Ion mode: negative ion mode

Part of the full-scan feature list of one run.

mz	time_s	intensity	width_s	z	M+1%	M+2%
735.334	457	2.5e1	11	-	-	-
145.901	457	1.8e1	4	-	-	-
301.120	457	9.0e0	13	-	-	-
137.010	458	1.3e1	8	-	-	-
214.828	459	6.1e0	10	-	-	-
190.891	461	1.5e1	12	-	-	-
184.894	461	6.1e0	13	-	-	-
178.848	462	1.4e1	9	-	-	-
165.904	462	4.1e0	8	-	-	-
305.779	463	7.0e0	10	-	-	-
941.360	463	5.1e0	11	-	-	-
117.928	464	1.3e1	5	-	-	-
1261.509	464	1.2e1	12	-	-	-
264.823	464	9.1e0	10	-	-	-
429.800	465	6.1e0	6	-	-	-
167.971	465	5.1e0	5	-	-	-
260.828	466	1.4e1	11	-	-	-
270.861	466	1.2e1	7	-	-	-
246.938	466	1.0e1	7	-	-	-
591.268	466	6.1e0	11	-	-	-
169.876	466	4.1e0	7	-	-	-
401.808	467	1.1e1	7	-	-	-
691.296	468	1.9e1	13	-	-	-
220.828	468	5.1e0	5	-	-	-
1278.528	468	5.1e0	10	-	-	-
102.953	469	1.3e1	10	-	-	-
375.205	469	5.1e0	6	-	-	-
140.900	470	1.9e1	22	-	-	-
180.853	470	1.6e1	12	-	-	-
602.238	470	1.2e1	8	-	-	-
146.936	470	1.1e1	23	-	-	-
178.842	471	2.6e1	3	-	-	-
143.903	472	1.5e1	10	-	-	-
250.947	472	1.1e1	12	-	-	-
320.749	472	7.1e0	6	-	-	-
174.896	472	3.0e0	10	-	-	-
601.255	473	2.0e1	8	-	-	-
318.748	474	8.1e0	11	-	-	-
200.894	475	2.1e1	18	-	-	-
154.949	475	8.0e0	9	-	-	-
246.940	476	1.1e1	8	-	-	-
102.954	477	1.3e1	5	-	-	-
145.900	479	1.5e1	8	-	-	-
247.935	479	1.1e1	6	-	-	-
942.381	479	5.1e0	9	-	-	-
174.862	480	1.3e1	5	-	-	-
163.889	480	7.1e0	11	-	-	-
103.922	480	6.1e0	8	-	-	-
181.884	480	5.1e0	8	-	-	-
188.885	481	9.0e0	8	-	-	-
136.891	481	7.6e0	19	-	-	-
402.794	481	5.1e0	8	-	-	-
146.940	482	8.0e0	9	-	-	-
114.935	482	6.6e0	8	-	-	-
200.890	483	1.5e1	8	-	-	-
220.837	485	9.7e0	11	-	-	-
103.918	485	6.1e0	14	-	-	-
136.896	485	6.1e0	18	-	-	-
167.971	485	3.0e0	6	-	-	-
102.967	487	7.1e0	11	-	-	-
320.756	487	6.1e0	9	-	-	-
145.900	489	1.3e1	8	-	-	-
190.926	489	1.0e1	6	-	-	-
302.784	489	8.1e0	9	-	-	-
246.861	489	8.1e0	9	-	-	-
101.968	489	7.7e0	23	-	-	-
148.901	490	1.9e1	31	-	-	-
140.901	490	1.9e1	35	-	-	-
244.859	490	1.2e1	12	-	-	-
421.780	490	5.1e0	15	-	-	-
101.932	490	5.1e0	10	-	-	-
248.940	491	1.4e1	10	-	-	-
244.854	492	7.1e0	11	-	-	-
104.930	492	3.0e0	16	-	-	-
134.898	493	7.8e0	9	-	-	-
144.895	494	2.5e1	33	-	-	-
117.929	494	1.2e1	31	-	-	-
308.780	494	1.1e1	13	-	-	-
100.935	495	1.5e1	8	-	-	-
246.936	495	1.0e1	14	-	-	-
242.864	495	7.1e0	14	-	-	-
201.889	496	9.2e0	5	-	-	-
188.891	496	7.1e0	8	-	-	-
146.943	497	7.9e0	6	-	-	-
250.941	498	9.1e0	4	-	-	-
627.242	498	4.1e0	8	-	-	-
158.936	498	3.5e0	9	-	-	-
174.863	499	1.1e1	8	-	-	-
102.946	500	1.4e1	9	-	-	-
143.897	500	1.3e1	8	-	-	-
246.940	500	9.1e0	8	-	-	-
302.783	500	7.1e0	10	-	-	-
248.943	501	1.2e1	10	-	-	-
202.897	501	1.0e1	7	-	-	-
306.790	503	1.0e1	17	-	-	-
118.927	503	9.3e0	22	-	-	-
172.866	503	6.1e0	8	-	-	-
102.930	504	5.5e0	7	-	-	-
176.849	505	1.6e1	7	-	-	-
190.895	505	8.9e0	9	-	-	-
